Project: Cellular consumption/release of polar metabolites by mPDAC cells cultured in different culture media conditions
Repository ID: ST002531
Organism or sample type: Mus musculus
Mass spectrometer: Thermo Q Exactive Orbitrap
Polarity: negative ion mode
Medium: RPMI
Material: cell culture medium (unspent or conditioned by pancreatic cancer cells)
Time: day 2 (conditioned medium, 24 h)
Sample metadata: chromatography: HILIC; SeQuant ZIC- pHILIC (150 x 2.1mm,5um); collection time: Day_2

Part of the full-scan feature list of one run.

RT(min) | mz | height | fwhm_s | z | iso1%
13.07 | 424.003 | 2.8e4 | 7 | - | -
13.09 | 172.953 | 7.0e4 | 25 | - | -
13.09 | 285.157 | 5.4e4 | 16 | - | -
13.09 | 172.967 | 5.3e4 | 19 | - | -
13.09 | 94.990 | 4.3e4 | 13 | - | -
13.09 | 172.980 | 2.6e4 | 12 | - | -
13.11 | 215.965 | 2.0e4 | 97 | - | -
13.13 | 94.986 | 3.6e4 | 7 | - | -
13.13 | 334.101 | 2.3e4 | 51 | - | -
13.13 | 523.373 | 1.9e4 | 13 | - | -
13.15 | 189.042 | 2.1e4 | 19 | - | -
13.17 | 667.929 | 2.3e4 | 11 | - | -
13.19 | 94.972 | 2.4e4 | 25 | - | -
13.21 | 753.665 | 1.9e4 | 19 | - | -
13.23 | 172.967 | 5.6e4 | 25 | - | -
13.23 | 136.938 | 4.2e4 | 19 | - | -
13.23 | 127.012 | 2.8e4 | 31 | - | -
13.25 | 294.891 | 2.3e4 | 44 | - | -
13.25 | 865.170 | 2.3e4 | 36 | - | -
13.25 | 147.041 | 1.9e4 | 8 | - | -
13.25 | 217.565 | 1.9e4 | 7 | - | -
13.27 | 436.138 | 1.2e5 | 11 | - | -
13.27 | 372.974 | 2.6e4 | 13 | - | -
13.27 | 94.990 | 2.0e4 | 18 | - | -
13.29 | 638.019 | 3.0e4 | 14 | - | -
13.29 | 553.756 | 2.3e4 | 10 | - | -
13.29 | 227.131 | 2.1e4 | 27 | - | -
13.29 | 187.063 | 2.0e4 | 30 | - | -
13.29 | 157.052 | 2.0e4 | 33 | - | -
13.31 | 154.967 | 8.7e4 | 13 | - | -
13.31 | 262.955 | 4.5e4 | 29 | - | -
13.31 | 137.988 | 2.1e4 | 25 | - | -
13.31 | 157.125 | 2.0e4 | 43 | - | -
13.33 | 94.994 | 7.8e4 | 12 | - | -
13.33 | 115.004 | 3.6e4 | 10 | - | -
13.35 | 252.926 | 8.4e4 | 40 | - | -
13.35 | 480.155 | 4.9e4 | 12 | - | -
13.35 | 116.036 | 2.1e4 | 39 | - | -
13.37 | 256.881 | 2.3e4 | 53 | - | -
13.39 | 411.093 | 1.0e5 | 51 | - | -
13.39 | 270.937 | 2.9e4 | 33 | - | -
13.39 | 414.848 | 2.0e4 | 32 | - | -
13.39 | 212.930 | 2.0e4 | 53 | - | -
13.39 | 335.016 | 2.0e4 | 7 | - | -
13.41 | 140.979 | 2.1e4 | 88 | - | -
13.41 | 140.073 | 1.9e4 | 73 | - | -
13.43 | 311.171 | 2.9e4 | 40 | - | -
13.43 | 189.079 | 2.5e4 | 13 | - | -
13.43 | 325.187 | 2.4e4 | 56 | - | -
13.43 | 340.933 | 2.3e4 | 21 | - | -
13.43 | 234.930 | 2.2e4 | 152 | - | -
13.43 | 334.899 | 1.9e4 | 12 | - | -
13.45 | 80.917 | 5.1e4 | 65 | - | -
13.45 | 330.864 | 4.5e4 | 79 | - | -
13.45 | 104.004 | 3.2e4 | 10 | - | -
13.45 | 292.202 | 2.4e4 | 170 | - | -
13.45 | 485.137 | 2.1e4 | 50 | - | -
13.45 | 114.021 | 1.9e4 | 42 | - | -
13.47 | 115.005 | 4.4e4 | 47 | - | -
13.47 | 468.110 | 3.3e4 | 15 | - | -
13.47 | 398.876 | 2.8e4 | 50 | - | -
13.47 | 337.901 | 2.5e4 | 27 | - | -
13.50 | 272.924 | 2.4e4 | 47 | - | -
13.52 | 332.862 | 4.3e4 | 56 | - | -
13.52 | 332.899 | 2.0e4 | 30 | - | -
13.52 | 133.993 | 1.9e4 | 72 | - | -
13.54 | 137.942 | 3.9e4 | 28 | - | -
13.56 | 370.872 | 9.8e4 | 74 | 1 | 31
13.56 | 228.934 | 6.9e4 | 82 | - | -
13.56 | 172.972 | 5.5e4 | 23 | - | -
13.56 | 94.973 | 4.2e4 | 15 | - | -
13.56 | 211.933 | 3.3e4 | 23 | - | -
13.56 | 89.044 | 2.8e4 | 13 | - | -
13.56 | 180.960 | 2.4e4 | 73 | - | -
13.56 | 362.061 | 2.3e4 | 45 | - | -
13.58 | 209.936 | 7.5e4 | 57 | - | -
13.58 | 407.905 | 3.3e4 | 39 | - | -
13.58 | 172.938 | 1.9e4 | 34 | - | -
13.60 | 184.969 | 5.4e4 | 95 | - | -
13.62 | 159.506 | 3.5e4 | 11 | - | -
13.62 | 334.991 | 2.4e4 | 6 | - | -
13.62 | 210.903 | 2.1e4 | 53 | - | -
13.64 | 406.906 | 1.5e5 | 44 | - | -
13.64 | 298.916 | 6.7e4 | 91 | - | -
13.64 | 172.971 | 5.1e4 | 11 | - | -
13.64 | 414.879 | 4.0e4 | 34 | - | -
13.64 | 376.894 | 1.9e4 | 34 | - | -
13.64 | 91.023 | 1.9e4 | 44 | - | -
13.66 | 94.994 | 9.7e4 | 13 | - | -
13.66 | 162.962 | 6.1e4 | 87 | - | -
13.66 | 104.004 | 4.0e4 | 47 | - | -
13.66 | 115.922 | 2.5e4 | 15 | - | -
13.66 | 412.095 | 2.3e4 | 42 | - | -
13.66 | 662.404 | 2.0e4 | 18 | - | -
13.66 | 277.934 | 2.0e4 | 54 | - | -
13.68 | 241.059 | 5.8e4 | 12 | - | -
13.68 | 348.915 | 3.3e4 | 40 | - | -
13.68 | 140.920 | 3.3e4 | 133 | - | -
13.68 | 137.992 | 3.0e4 | 38 | - | -
13.68 | 184.063 | 3.0e4 | 61 | - | -
13.68 | 287.914 | 2.9e4 | 23 | - | -
13.68 | 474.846 | 2.7e4 | 21 | - | -
13.68 | 372.869 | 2.5e4 | 30 | - | -
13.68 | 138.021 | 2.3e4 | 27 | - | -
13.70 | 254.884 | 1.8e5 | 80 | - | -
13.70 | 78.919 | 4.8e4 | 56 | - | -
13.70 | 330.904 | 3.4e4 | 40 | - | -
13.70 | 358.883 | 2.7e4 | 40 | - | -
13.70 | 354.881 | 2.2e4 | 17 | - | -
13.72 | 252.886 | 1.9e5 | 76 | - | -
13.72 | 135.946 | 1.0e5 | 40 | - | -
13.72 | 484.883 | 9.2e4 | 36 | - | -
13.72 | 166.959 | 8.2e4 | 105 | - | -
13.72 | 294.906 | 3.4e4 | 24 | - | -
13.72 | 489.071 | 2.5e4 | 42 | - | -
13.72 | 111.021 | 2.4e4 | 26 | - | -
13.72 | 150.032 | 2.0e4 | 11 | - | -
13.74 | 286.914 | 1.6e5 | 55 | - | -
13.76 | 194.942 | 3.6e4 | 81 | - | -
13.76 | 408.903 | 2.6e4 | 21 | - | -
13.76 | 420.858 | 2.4e4 | 24 | - | -
13.78 | 94.994 | 9.7e4 | 12 | - | -
13.78 | 336.901 | 7.9e4 | 51 | - | -
13.78 | 315.851 | 5.4e4 | 27 | - | -
13.78 | 134.974 | 3.2e4 | 87 | - | -
13.78 | 364.892 | 2.5e4 | 51 | - | -
13.78 | 178.055 | 2.2e4 | 18 | - | -
13.78 | 170.084 | 2.0e4 | 39 | - | -
13.78 | 340.933 | 1.9e4 | 7 | - | -
13.78 | 499.153 | 1.9e4 | 35 | - | -
13.80 | 562.862 | 3.5e4 | 32 | - | -
13.80 | 159.508 | 3.4e4 | 17 | - | -
13.80 | 220.938 | 3.1e4 | 57 | - | -
13.80 | 74.994 | 2.2e4 | 67 | - | -
13.80 | 485.883 | 2.2e4 | 40 | - | -
13.82 | 314.850 | 3.1e4 | 17 | - | -
13.82 | 159.567 | 2.1e4 | 52 | - | -
13.84 | 335.905 | 2.8e4 | 67 | - | -
13.84 | 131.995 | 2.7e4 | 38 | - | -
13.84 | 209.069 | 2.3e4 | 19 | - | -
13.84 | 253.886 | 2.1e4 | 80 | - | -
13.86 | 288.911 | 7.0e4 | 57 | - | -
13.86 | 312.852 | 4.4e4 | 27 | - | -
13.86 | 142.918 | 4.0e4 | 77 | - | -
13.86 | 254.921 | 2.8e4 | 56 | - | -
13.86 | 204.915 | 2.0e4 | 79 | - | -
13.86 | 268.903 | 2.0e4 | 28 | - | -
13.88 | 238.872 | 9.1e4 | 45 | - | -
13.88 | 122.969 | 7.6e4 | 94 | - | -
13.88 | 318.851 | 7.3e4 | 34 | - | -
13.88 | 242.875 | 5.4e4 | 41 | - | -
13.88 | 316.850 | 5.2e4 | 28 | - | -
13.88 | 317.851 | 3.0e4 | 23 | - | -
13.88 | 224.918 | 2.8e4 | 52 | - | -
13.88 | 112.041 | 2.6e4 | 105 | - | -
13.88 | 466.873 | 2.6e4 | 39 | - | -
13.88 | 332.899 | 2.1e4 | 21 | - | -
13.88 | 222.917 | 2.0e4 | 62 | - | -
13.90 | 311.904 | 1.1e5 | 83 | - | -
13.90 | 188.941 | 9.3e4 | 92 | - | -
13.90 | 239.873 | 5.1e4 | 38 | - | -
13.92 | 234.874 | 7.6e4 | 31 | - | -
13.92 | 172.971 | 6.0e4 | 11 | - | -
13.92 | 140.967 | 2.1e4 | 65 | - | -
13.92 | 127.949 | 2.0e4 | 57 | - | -
13.94 | 236.872 | 4.8e4 | 51 | - | -
13.94 | 235.923 | 2.4e4 | 52 | - | -
13.94 | 392.866 | 2.3e4 | 23 | - | -
13.94 | 414.848 | 2.0e4 | 29 | - | -
13.96 | 237.873 | 7.2e4 | 39 | - | -
13.96 | 523.376 | 2.1e4 | 49 | - | -
13.98 | 313.933 | 1.5e5 | 98 | - | -
13.98 | 240.873 | 1.3e5 | 45 | - | -
13.98 | 255.884 | 2.5e4 | 53 | - | -
13.98 | 297.920 | 2.3e4 | 98 | - | -
14.00 | 172.952 | 7.5e4 | 44 | - | -
14.00 | 123.990 | 2.4e4 | 13 | - | -
14.00 | 662.398 | 2.3e4 | 12 | - | -
14.00 | 667.918 | 2.1e4 | 12 | - | -
14.02 | 236.955 | 6.8e4 | 41 | - | -
14.02 | 175.956 | 3.8e4 | 66 | 2 | 28
14.02 | 408.668 | 2.4e4 | 54 | - | -
14.02 | 260.920 | 2.2e4 | 19 | - | -
14.02 | 423.938 | 2.0e4 | 65 | - | -
14.02 | 162.895 | 1.9e4 | 35 | - | -
14.04 | 292.894 | 1.4e5 | 86 | - | -
14.04 | 155.948 | 7.4e4 | 106 | - | -
14.04 | 136.938 | 4.4e4 | 42 | - | -
14.04 | 320.853 | 2.8e4 | 27 | - | -
14.06 | 397.044 | 5.5e4 | 17 | - | -
14.06 | 313.188 | 2.2e4 | 13 | - | -
14.08 | 151.120 | 1.4e5 | 19 | - | -
14.08 | 94.994 | 1.2e5 | 25 | - | -
14.08 | 325.086 | 4.2e4 | 18 | - | -
14.08 | 159.509 | 3.9e4 | 12 | - | -
14.08 | 241.088 | 3.0e4 | 13 | - | -
14.08 | 185.092 | 3.0e4 | 17 | - | -
14.08 | 229.082 | 2.9e4 | 27 | - | -
14.08 | 164.037 | 2.1e4 | 27 | - | -
14.08 | 172.981 | 2.0e4 | 55 | - | -
14.10 | 314.933 | 3.5e4 | 40 | - | -
14.10 | 553.801 | 2.1e4 | 8 | - | -
14.12 | 146.103 | 7.0e4 | 22 | - | -
14.12 | 237.952 | 3.6e4 | 43 | - | -
14.12 | 314.888 | 2.9e4 | 47 | - | -
14.12 | 133.925 | 2.3e4 | 89 | - | -
14.12 | 357.030 | 2.1e4 | 22 | - | -
14.14 | 136.045 | 5.1e4 | 8 | - | -
14.14 | 315.930 | 2.3e4 | 56 | - | -
14.14 | 125.025 | 2.2e4 | 81 | - | -
14.16 | 137.988 | 2.0e4 | 48 | - | -
14.18 | 391.911 | 2.6e4 | 42 | - | -
14.18 | 334.985 | 2.1e4 | 7 | - | -
14.18 | 222.917 | 1.9e4 | 23 | - | -
14.20 | 312.901 | 6.8e4 | 83 | - | -
14.20 | 94.972 | 4.9e4 | 21 | - | -
14.20 | 172.939 | 2.6e4 | 25 | - | -
14.20 | 414.879 | 2.4e4 | 13 | - | -
14.20 | 662.408 | 2.0e4 | 33 | - | -
14.24 | 638.049 | 3.0e4 | 7 | - | -
14.26 | 172.971 | 6.1e4 | 11 | - | -
14.26 | 350.864 | 5.5e4 | 23 | - | -
14.26 | 115.922 | 2.1e4 | 11 | - | -
14.26 | 114.020 | 1.9e4 | 53 | - | -
14.26 | 467.145 | 1.9e4 | 10 | - | -
14.28 | 136.045 | 5.4e4 | 41 | - | -
14.28 | 293.893 | 3.9e4 | 89 | - | -
14.28 | 206.952 | 3.1e4 | 24 | - | -
14.28 | 294.906 | 2.9e4 | 22 | - | -
14.28 | 368.874 | 2.2e4 | 26 | - | -
14.30 | 352.860 | 1.9e4 | 18 | - | -
14.32 | 484.883 | 5.5e4 | 13 | - | -
14.32 | 212.930 | 2.4e4 | 18 | - | -
14.32 | 354.881 | 2.1e4 | 29 | - | -
14.32 | 252.926 | 2.1e4 | 14 | - | -
14.34 | 94.994 | 1.4e5 | 22 | - | -
14.34 | 104.004 | 3.2e4 | 12 | - | -
14.34 | 209.011 | 2.3e4 | 7 | - | -
14.36 | 320.898 | 3.9e4 | 20 | - | -
14.36 | 140.073 | 2.1e4 | 11 | - | -
14.36 | 428.841 | 2.1e4 | 16 | - | -
14.36 | 99.009 | 1.9e4 | 14 | - | -
14.36 | 159.570 | 1.9e4 | 27 | - | -
14.36 | 331.002 | 1.9e4 | 68 | - | -
14.38 | 274.882 | 3.8e4 | 65 | - | -
14.38 | 189.079 | 2.0e4 | 14 | - | -
14.40 | 290.896 | 4.9e4 | 29 | - | -
14.40 | 407.905 | 2.5e4 | 31 | - | -
14.40 | 398.876 | 1.9e4 | 11 | - | -
14.40 | 464.089 | 1.9e4 | 5 | - | -
14.42 | 159.512 | 3.4e4 | 36 | - | -
14.44 | 335.016 | 2.1e4 | 7 | - | -
14.46 | 865.178 | 2.7e4 | 6 | - | -
14.48 | 77.015 | 4.5e4 | 8 | - | -
14.48 | 135.031 | 2.7e4 | 10 | - | -
14.48 | 159.454 | 1.9e4 | 22 | - | -
14.52 | 279.071 | 5.0e4 | 35 | - | -
14.54 | 94.990 | 4.3e4 | 8 | - | -
14.54 | 347.072 | 3.6e4 | 23 | - | -
14.54 | 104.004 | 3.5e4 | 20 | - | -
14.54 | 196.091 | 2.6e4 | 20 | - | -
14.54 | 271.083 | 2.3e4 | 27 | - | -
14.54 | 293.066 | 2.0e4 | 31 | - | -
14.56 | 169.100 | 8.9e4 | 30 | - | -
14.56 | 370.204 | 2.7e4 | 19 | - | -
14.56 | 397.203 | 2.6e4 | 18 | - | -
14.56 | 83.037 | 2.6e4 | 44 | - | -
14.58 | 94.994 | 1.1e5 | 8 | - | -
14.58 | 94.977 | 5.8e4 | 13 | - | -
14.58 | 173.095 | 3.2e4 | 12 | - | -
14.58 | 423.968 | 2.7e4 | 8 | - | -
14.58 | 589.352 | 2.5e4 | 14 | - | -
14.58 | 263.109 | 2.4e4 | 23 | - | -
14.58 | 94.922 | 2.1e4 | 10 | - | -
14.58 | 103.004 | 2.1e4 | 55 | - | -
14.58 | 173.128 | 1.9e4 | 20 | - | -
14.60 | 156.079 | 8.3e4 | 24 | - | -
14.60 | 173.098 | 8.1e4 | 12 | - | -
14.60 | 173.098 | 7.5e4 | 19 | - | -
14.60 | 543.313 | 4.6e4 | 17 | - | -
14.60 | 154.063 | 3.3e4 | 24 | - | -
14.60 | 565.296 | 2.3e4 | 15 | - | -
14.60 | 533.371 | 2.0e4 | 14 | - | -
14.60 | 159.454 | 1.9e4 | 35 | - | -
14.62 | 136.100 | 1.3e5 | 13 | - | -
14.62 | 549.333 | 3.4e4 | 14 | - | -
14.62 | 583.332 | 2.7e4 | 18 | - | -
14.64 | 347.219 | 1.7e5 | 17 | 1 | 18
14.64 | 174.103 | 1.3e5 | 18 | - | -
14.64 | 527.351 | 6.7e4 | 15 | - | -
14.64 | 180.123 | 4.2e4 | 15 | - | -
14.64 | 178.061 | 2.8e4 | 25 | - | -
14.64 | 695.447 | 2.8e4 | 13 | - | -
14.64 | 211.099 | 2.1e4 | 102 | - | -
14.64 | 229.064 | 2.0e4 | 17 | - | -
14.64 | 865.163 | 2.0e4 | 10 | - | -
14.64 | 134.962 | 1.9e4 | 25 | - | -
14.66 | 178.123 | 9.9e4 | 20 | - | -
14.66 | 521.331 | 9.1e4 | 15 | 1 | 23
14.66 | 353.239 | 7.9e4 | 17 | - | -
14.66 | 701.466 | 2.6e4 | 11 | - | -
14.68 | 369.201 | 1.6e5 | 20 | - | -
14.68 | 391.183 | 5.3e4 | 20 | - | -
14.68 | 115.004 | 4.2e4 | 29 | - | -
14.68 | 409.201 | 2.3e4 | 25 | - | -
14.68 | 116.026 | 2.0e4 | 6 | - | -
14.70 | 475.166 | 2.4e4 | 27 | - | -
14.72 | 94.978 | 1.0e5 | 24 | - | -
14.72 | 201.108 | 7.6e4 | 30 | - | -
14.72 | 571.316 | 2.7e4 | 12 | - | -
14.72 | 95.041 | 2.1e4 | 8 | - | -
14.72 | 467.179 | 2.1e4 | 13 | - | -
14.72 | 221.157 | 1.9e4 | 56 | - | -
14.74 | 235.081 | 6.5e4 | 33 | - | -
14.74 | 375.221 | 6.3e4 | 21 | - | -
14.76 | 172.971 | 7.0e4 | 10 | - | -
14.76 | 257.089 | 7.0e4 | 31 | - | -
14.76 | 175.110 | 3.6e4 | 23 | - | -
14.76 | 523.379 | 2.1e4 | 43 | - | -
14.76 | 343.066 | 1.9e4 | 43 | - | -
14.78 | 373.069 | 2.3e4 | 30 | - | -
14.78 | 145.052 | 2.1e4 | 29 | - | -
14.78 | 118.010 | 2.1e4 | 66 | - | -
14.80 | 865.182 | 2.4e4 | 31 | - | -
14.80 | 156.068 | 1.9e4 | 60 | - | -
14.80 | 241.101 | 1.9e4 | 37 | - | -
14.84 | 301.053 | 4.6e4 | 26 | - | -
14.84 | 136.938 | 4.0e4 | 30 | - | -
14.84 | 159.514 | 3.9e4 | 27 | - | -
14.84 | 140.036 | 2.6e4 | 27 | - | -
14.84 | 662.405 | 2.3e4 | 10 | - | -
14.84 | 159.572 | 1.9e4 | 29 | - | -
14.86 | 408.668 | 1.9e4 | 25 | - | -
14.88 | 115.004 | 3.4e4 | 6 | - | -
14.90 | 294.403 | 1.9e4 | 86 | - | -
14.92 | 94.978 | 1.1e5 | 19 | - | -
14.94 | 159.516 | 3.8e4 | 10 | - | -
14.94 | 194.898 | 3.4e4 | 12 | - | -
14.96 | 314.933 | 3.0e4 | 17 | - | -
14.98 | 115.004 | 3.7e4 | 6 | - | -
15.00 | 172.979 | 2.2e4 | 20 | - | -
15.02 | 753.671 | 2.0e4 | 57 | - | -
15.04 | 118.934 | 2.1e4 | 12 | - | -
15.04 | 350.364 | 1.9e4 | 13 | - | -
15.06 | 371.871 | 1.9e4 | 13 | - | -
15.08 | 172.967 | 4.5e4 | 17 | - | -
15.08 | 423.934 | 2.2e4 | 38 | - | -
15.08 | 312.852 | 2.1e4 | 34 | - | -
15.08 | 523.372 | 2.0e4 | 26 | - | -
15.08 | 287.914 | 1.9e4 | 32 | - | -
15.16 | 224.918 | 2.3e4 | 11 | - | -
15.20 | 94.994 | 1.6e5 | 6 | - | -
15.20 | 335.905 | 1.9e4 | 20 | - | -
15.24 | 291.896 | 4.0e4 | 46 | - | -
15.24 | 294.891 | 2.8e4 | 45 | - | -
15.26 | 159.513 | 3.5e4 | 7 | - | -
15.26 | 166.995 | 2.8e4 | 14 | - | -
15.28 | 290.896 | 1.6e5 | 53 | - | -
15.28 | 274.882 | 1.3e5 | 46 | - | -
15.28 | 275.882 | 2.2e4 | 30 | - | -
15.28 | 242.875 | 2.1e4 | 87 | - | -
15.30 | 270.891 | 7.0e4 | 47 | - | -
15.30 | 159.515 | 3.6e4 | 22 | - | -
15.30 | 447.851 | 2.2e4 | 8 | - | -
15.30 | 193.913 | 2.0e4 | 53 | - | -
15.30 | 350.362 | 1.9e4 | 14 | - | -
15.32 | 368.874 | 7.3e4 | 48 | - | -
15.32 | 194.915 | 3.9e4 | 47 | - | -
15.32 | 143.917 | 3.6e4 | 57 | - | -
15.34 | 118.928 | 7.1e4 | 47 | - | -
15.34 | 428.841 | 5.3e4 | 49 | - | -
15.34 | 78.919 | 4.1e4 | 31 | - | -
15.34 | 115.004 | 4.0e4 | 24 | - | -
15.34 | 638.064 | 2.4e4 | 10 | - | -
15.34 | 159.574 | 1.9e4 | 16 | - | -
15.36 | 196.912 | 7.6e4 | 49 | - | -
15.36 | 667.951 | 2.1e4 | 17 | - | -
15.36 | 492.561 | 2.0e4 | 57 | - | -
15.38 | 114.935 | 1.0e5 | 57 | - | -
15.38 | 99.926 | 2.7e4 | 55 | - | -
15.38 | 662.412 | 1.9e4 | 7 | - | -
15.40 | 176.896 | 4.7e4 | 40 | - | -
15.40 | 83.037 | 1.9e4 | 31 | - | -
15.42 | 446.852 | 4.8e4 | 41 | - | -
15.42 | 197.905 | 3.4e4 | 48 | - | -
15.42 | 424.010 | 2.9e4 | 8 | - | -
15.42 | 429.841 | 2.6e4 | 28 | - | -
15.42 | 197.912 | 2.0e4 | 38 | - | -
15.44 | 553.805 | 2.5e4 | 6 | - | -
15.44 | 335.022 | 2.1e4 | 10 | - | -
15.44 | 246.932 | 1.9e4 | 40 | - | -
15.46 | 352.861 | 3.9e4 | 46 | - | -
15.46 | 369.874 | 2.9e4 | 47 | - | -
15.48 | 94.990 | 6.5e4 | 10 | - | -
15.48 | 221.156 | 2.1e4 | 8 | - | -
15.48 | 140.073 | 2.0e4 | 56 | - | -
15.50 | 112.938 | 8.7e4 | 17 | - | -
15.50 | 414.879 | 2.3e4 | 13 | - | -
15.52 | 334.990 | 2.2e4 | 7 | - | -
15.54 | 94.994 | 1.8e5 | 6 | - | -
